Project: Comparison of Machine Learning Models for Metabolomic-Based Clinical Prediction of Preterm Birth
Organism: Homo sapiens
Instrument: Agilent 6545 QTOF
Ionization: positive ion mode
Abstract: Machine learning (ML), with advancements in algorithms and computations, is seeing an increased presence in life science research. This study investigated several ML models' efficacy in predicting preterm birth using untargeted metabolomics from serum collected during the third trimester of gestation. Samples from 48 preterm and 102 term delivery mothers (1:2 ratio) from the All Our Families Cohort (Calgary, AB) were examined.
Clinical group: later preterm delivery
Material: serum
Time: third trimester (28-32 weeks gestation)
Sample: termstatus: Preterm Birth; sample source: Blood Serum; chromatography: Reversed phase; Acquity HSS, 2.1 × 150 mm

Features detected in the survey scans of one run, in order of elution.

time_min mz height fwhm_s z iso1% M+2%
10.55 732.545 2.0e3 11 - - -
10.55 495.306 1.9e3 12 3 88 -
10.56 612.415 2.6e3 13 - - -
10.56 493.654 1.3e3 13 - - -
10.56 731.464 1.3e3 14 - - -
10.56 495.975 8.6e2 11 - - -
10.57 380.244 2.2e3 9 - - -
10.57 581.371 2.2e3 4 1 31 -
10.57 84.960 1.4e3 48 - - -
10.57 572.370 9.0e2 8 - - -
10.57 576.408 8.4e2 3 1 34 -
10.58 321.238 9.0e2 5 - - -
10.59 587.422 8.5e2 11 - - -
10.59 593.381 2.5e3 13 - - -
10.59 581.889 8.7e2 12 - - -
10.59 380.746 8.6e2 10 - - -
10.59 710.454 8.2e2 13 - - -
10.60 532.383 8.6e2 3 1 32 -
10.60 537.338 2.9e3 4 1 27 -
10.60 480.631 2.1e3 14 1 14 -
10.61 589.900 5.4e3 12 2 63 -
10.61 709.952 1.5e3 14 - - -
10.62 470.349 8.4e2 12 2 59 -
10.63 493.312 3.2e3 4 1 36 -
10.63 927.620 1.9e3 11 - - -
10.63 706.973 1.1e3 13 2 95 -
10.63 478.978 1.2e3 15 - - -
10.63 464.816 1.1e3 9 - - -
10.63 559.014 9.1e2 12 - - -
10.64 361.233 4.2e3 4 1 21 -
10.64 449.286 2.8e3 4 1 29 -
10.64 125.986 2.1e3 53 - - -
10.64 709.451 1.9e3 13 - - -
10.64 317.207 1.7e3 4 - - -
10.64 473.329 3.6e3 12 - - -
10.64 405.259 2.7e3 4 1 27 -
10.64 480.965 1.5e3 14 - - -
10.64 399.197 1.3e3 4 1 27 -
10.64 590.903 1.2e3 15 - - -
10.64 928.623 8.3e2 12 1 30 -
